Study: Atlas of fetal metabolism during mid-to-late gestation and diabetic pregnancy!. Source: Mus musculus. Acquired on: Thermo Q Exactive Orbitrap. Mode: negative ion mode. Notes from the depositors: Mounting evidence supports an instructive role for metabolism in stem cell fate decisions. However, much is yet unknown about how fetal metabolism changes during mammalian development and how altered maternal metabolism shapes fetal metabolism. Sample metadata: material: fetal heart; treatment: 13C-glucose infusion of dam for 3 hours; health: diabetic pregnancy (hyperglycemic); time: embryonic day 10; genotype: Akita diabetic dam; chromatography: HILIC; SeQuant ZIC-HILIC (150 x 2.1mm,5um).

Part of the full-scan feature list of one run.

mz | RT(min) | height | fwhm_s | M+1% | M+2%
180.032 | 3.87 | 3.1e4 | 66 | - | -
166.029 | 3.87 | 2.8e4 | 159 | - | -
218.044 | 3.87 | 2.3e4 | 18 | - | -
421.166 | 3.87 | 2.1e4 | 22 | - | -
82.952 | 3.93 | 4.7e5 | 12 | - | -
298.104 | 3.93 | 4.1e5 | 63 | - | -
196.027 | 3.93 | 2.8e5 | 47 | 14 | -
89.000 | 3.93 | 2.0e5 | 18 | - | -
302.063 | 3.93 | 1.8e5 | 15 | - | -
89.011 | 3.93 | 1.7e5 | 24 | - | -
235.071 | 3.93 | 1.6e5 | 24 | 17 | -
190.070 | 3.93 | 1.3e5 | 59 | 15 | -
173.044 | 3.93 | 1.3e5 | 56 | - | -
91.020 | 3.93 | 1.0e5 | 9 | - | -
402.151 | 3.93 | 7.9e4 | 37 | - | -
292.139 | 3.93 | 7.6e4 | 27 | - | -
182.969 | 3.93 | 6.5e4 | 188 | - | -
304.060 | 3.93 | 5.7e4 | 12 | - | -
200.059 | 3.93 | 4.7e4 | 27 | - | -
199.037 | 3.93 | 3.8e4 | 34 | - | -
174.054 | 3.93 | 3.5e4 | 25 | - | -
180.040 | 3.93 | 2.9e4 | 72 | - | -
234.097 | 3.93 | 2.4e4 | 22 | - | -
201.056 | 3.98 | 1.4e5 | 30 | 20 | -
84.950 | 3.98 | 1.3e5 | 31 | - | -
182.052 | 3.98 | 1.2e5 | 43 | - | -
147.043 | 3.98 | 1.1e5 | 21 | - | -
103.042 | 3.98 | 8.9e4 | 41 | - | -
105.045 | 3.98 | 8.6e4 | 47 | - | -
327.022 | 3.98 | 6.9e4 | 24 | - | -
79.955 | 3.98 | 5.9e4 | 120 | - | -
93.037 | 3.98 | 4.9e4 | 40 | - | -
266.103 | 3.98 | 4.9e4 | 31 | - | -
180.065 | 3.98 | 4.5e4 | 31 | - | -
198.014 | 3.98 | 4.2e4 | 47 | - | -
150.021 | 3.98 | 3.8e4 | 47 | - | -
301.118 | 3.98 | 3.6e4 | 50 | - | -
85.003 | 3.98 | 3.4e4 | 204 | - | -
202.071 | 3.98 | 3.2e4 | 66 | - | -
255.122 | 3.98 | 2.4e4 | 44 | - | -
74.023 | 3.98 | 2.3e4 | 31 | - | -
168.057 | 3.98 | 2.1e4 | 37 | - | -
181.025 | 4.03 | 3.7e5 | 63 | - | -
178.016 | 4.03 | 3.1e5 | 43 | - | -
89.015 | 4.03 | 2.9e5 | 12 | 11 | -
133.049 | 4.03 | 1.6e5 | 49 | - | -
189.047 | 4.03 | 1.5e5 | 34 | - | -
263.093 | 4.03 | 1.0e5 | 34 | - | -
103.050 | 4.03 | 9.7e4 | 53 | - | -
110.023 | 4.03 | 9.1e4 | 40 | - | -
193.049 | 4.03 | 7.6e4 | 24 | - | -
148.060 | 4.03 | 6.3e4 | 34 | - | -
224.021 | 4.03 | 5.5e4 | 37 | - | -
296.098 | 4.03 | 5.1e4 | 50 | - | -
187.047 | 4.03 | 4.5e4 | 28 | - | -
93.000 | 4.03 | 4.4e4 | 27 | - | -
216.130 | 4.03 | 4.3e4 | 54 | - | -
274.111 | 4.03 | 4.1e4 | 63 | - | -
298.159 | 4.03 | 4.0e4 | 27 | - | -
164.063 | 4.03 | 3.9e4 | 21 | - | -
164.093 | 4.03 | 3.9e4 | 24 | - | -
164.056 | 4.03 | 3.5e4 | 31 | - | -
448.173 | 4.03 | 3.5e4 | 56 | - | -
205.070 | 4.03 | 3.2e4 | 79 | - | -
125.023 | 4.03 | 3.0e4 | 53 | - | -
203.031 | 4.03 | 2.9e4 | 31 | - | -
235.081 | 4.03 | 2.9e4 | 40 | - | -
261.148 | 4.03 | 2.7e4 | 191 | - | -
329.038 | 4.03 | 2.7e4 | 15 | - | -
350.107 | 4.03 | 2.5e4 | 40 | - | -
251.102 | 4.03 | 2.5e4 | 18 | - | -
269.102 | 4.03 | 2.4e4 | 49 | - | -
229.081 | 4.03 | 2.2e4 | 18 | - | -
160.060 | 4.08 | 5.3e5 | 50 | - | -
92.042 | 4.08 | 4.6e5 | 15 | - | -
188.044 | 4.08 | 2.0e5 | 34 | - | -
92.056 | 4.08 | 1.9e5 | 24 | - | -
186.044 | 4.08 | 1.9e5 | 34 | - | -
189.054 | 4.08 | 1.4e5 | 34 | - | -
193.060 | 4.08 | 1.4e5 | 34 | - | -
90.035 | 4.08 | 1.3e5 | 37 | - | -
90.017 | 4.08 | 1.3e5 | 37 | - | -
101.023 | 4.08 | 1.2e5 | 120 | - | -
221.011 | 4.08 | 6.1e4 | 24 | - | -
213.112 | 4.08 | 5.9e4 | 69 | - | -
182.938 | 4.08 | 5.1e4 | 24 | - | -
188.051 | 4.08 | 4.2e4 | 28 | - | -
571.156 | 4.08 | 4.0e4 | 31 | - | -
305.086 | 4.08 | 3.9e4 | 31 | - | -
294.040 | 4.08 | 2.8e4 | 18 | - | -
239.112 | 4.08 | 2.6e4 | 34 | - | -
137.023 | 4.13 | 1.8e5 | 34 | - | -
89.027 | 4.13 | 1.6e5 | 43 | - | -
115.002 | 4.13 | 1.3e5 | 25 | - | -
245.076 | 4.13 | 1.2e5 | 28 | - | -
154.024 | 4.13 | 1.2e5 | 46 | - | -
162.021 | 4.13 | 8.2e4 | 34 | - | -
178.024 | 4.13 | 8.2e4 | 46 | - | -
92.038 | 4.13 | 7.5e4 | 37 | - | -
363.079 | 4.13 | 5.9e4 | 49 | - | -
175.023 | 4.13 | 4.9e4 | 37 | - | -
237.086 | 4.13 | 4.9e4 | 28 | - | -
93.034 | 4.13 | 4.7e4 | 24 | - | -
156.065 | 4.13 | 4.7e4 | 94 | - | -
230.113 | 4.13 | 4.5e4 | 37 | - | -
103.028 | 4.13 | 4.3e4 | 31 | - | -
278.128 | 4.13 | 4.3e4 | 15 | - | -
192.065 | 4.13 | 4.2e4 | 37 | - | -
222.014 | 4.13 | 3.9e4 | 50 | - | -
187.005 | 4.13 | 3.7e4 | 24 | - | -
243.061 | 4.13 | 3.6e4 | 34 | - | -
170.044 | 4.13 | 3.4e4 | 50 | - | -
245.102 | 4.13 | 2.9e4 | 78 | - | -
254.102 | 4.13 | 2.3e4 | 72 | - | -
301.126 | 4.13 | 2.1e4 | 18 | - | -
233.082 | 4.18 | 2.9e5 | 28 | 20 | 11
361.073 | 4.18 | 1.8e5 | 46 | - | -
279.124 | 4.18 | 1.4e5 | 25 | - | -
236.092 | 4.18 | 1.3e5 | 28 | - | -
71.012 | 4.18 | 1.1e5 | 69 | - | -
90.003 | 4.18 | 1.0e5 | 12 | - | -
238.126 | 4.18 | 9.6e4 | 129 | - | -
91.007 | 4.18 | 7.2e4 | 15 | - | -
103.042 | 4.18 | 6.3e4 | 25 | - | -
162.075 | 4.18 | 5.7e4 | 28 | - | -
182.897 | 4.18 | 5.6e4 | 65 | - | -
225.096 | 4.18 | 5.3e4 | 28 | - | -
201.050 | 4.18 | 4.9e4 | 40 | - | -
317.123 | 4.18 | 4.7e4 | 43 | - | -
174.039 | 4.18 | 4.5e4 | 84 | - | -
199.027 | 4.18 | 4.0e4 | 34 | - | -
328.044 | 4.18 | 3.6e4 | 34 | - | -
235.096 | 4.18 | 3.6e4 | 22 | - | -
120.044 | 4.18 | 2.8e4 | 56 | - | -
213.184 | 4.18 | 2.5e4 | 96 | - | -
203.055 | 4.18 | 2.5e4 | 18 | - | -
138.029 | 4.18 | 2.4e4 | 25 | - | -
91.038 | 4.23 | 4.8e5 | 31 | - | -
89.046 | 4.23 | 3.5e5 | 19 | - | -
89.034 | 4.23 | 2.4e5 | 25 | - | -
92.037 | 4.23 | 9.9e4 | 28 | - | -
90.023 | 4.23 | 7.4e4 | 31 | - | -
359.123 | 4.23 | 5.6e4 | 56 | - | -
243.966 | 4.23 | 5.2e4 | 34 | - | -
382.051 | 4.23 | 4.9e4 | 34 | - | -
246.977 | 4.23 | 4.6e4 | 34 | - | -
381.201 | 4.23 | 4.5e4 | 116 | - | -
347.109 | 4.23 | 4.1e4 | 34 | - | -
183.028 | 4.23 | 3.5e4 | 47 | - | -
74.023 | 4.23 | 3.4e4 | 18 | - | -
239.091 | 4.23 | 3.4e4 | 37 | - | -
243.086 | 4.23 | 2.2e4 | 22 | - | -
89.045 | 4.28 | 4.0e5 | 22 | 13 | 11
92.042 | 4.28 | 3.8e5 | 19 | - | -
92.057 | 4.28 | 2.1e5 | 19 | - | -
89.028 | 4.28 | 1.8e5 | 16 | - | -
239.038 | 4.28 | 1.2e5 | 28 | - | -
226.082 | 4.28 | 9.2e4 | 43 | - | -
243.122 | 4.28 | 9.0e4 | 43 | - | -
210.043 | 4.28 | 8.7e4 | 25 | - | -
362.076 | 4.28 | 8.4e4 | 49 | - | -
92.039 | 4.28 | 8.3e4 | 34 | - | -
232.086 | 4.28 | 6.1e4 | 24 | - | -
126.029 | 4.28 | 5.9e4 | 34 | - | -
135.081 | 4.28 | 5.5e4 | 25 | - | -
226.107 | 4.28 | 5.3e4 | 110 | - | -
365.086 | 4.28 | 4.7e4 | 46 | - | -
78.994 | 4.28 | 4.3e4 | 25 | - | -
149.054 | 4.28 | 3.5e4 | 31 | - | -
182.929 | 4.28 | 3.5e4 | 59 | - | -
172.956 | 4.28 | 3.5e4 | 76 | - | -
309.134 | 4.28 | 3.4e4 | 18 | - | -
165.021 | 4.28 | 3.0e4 | 24 | - | -
210.079 | 4.28 | 2.9e4 | 166 | - | -
166.023 | 4.28 | 2.8e4 | 25 | - | -
238.042 | 4.28 | 2.8e4 | 18 | - | -
173.091 | 4.28 | 2.7e4 | 66 | - | -
127.013 | 4.28 | 2.2e4 | 78 | - | -
222.076 | 4.28 | 2.0e4 | 31 | - | -
116.034 | 4.33 | 2.2e5 | 53 | - | -
89.000 | 4.33 | 1.9e5 | 22 | - | -
164.034 | 4.33 | 1.5e5 | 43 | - | -
166.060 | 4.33 | 7.5e4 | 40 | - | -
159.028 | 4.33 | 6.9e4 | 40 | - | -
155.033 | 4.33 | 6.5e4 | 25 | - | -
174.075 | 4.33 | 6.1e4 | 37 | - | -
122.071 | 4.33 | 5.4e4 | 37 | - | -
172.060 | 4.33 | 5.2e4 | 75 | - | -
306.067 | 4.33 | 5.2e4 | 19 | - | -
195.086 | 4.33 | 5.2e4 | 22 | - | -
291.039 | 4.33 | 3.7e4 | 38 | - | -
224.091 | 4.33 | 3.1e4 | 69 | - | -
364.083 | 4.33 | 3.0e4 | 28 | - | -
220.145 | 4.33 | 2.8e4 | 122 | - | -
347.133 | 4.33 | 2.5e4 | 21 | - | -
161.044 | 4.38 | 5.2e5 | 25 | 8 | -
197.020 | 4.38 | 3.2e5 | 41 | - | -
92.030 | 4.38 | 1.8e5 | 13 | - | -
130.101 | 4.38 | 9.3e4 | 44 | - | -
207.076 | 4.38 | 8.4e4 | 31 | - | -
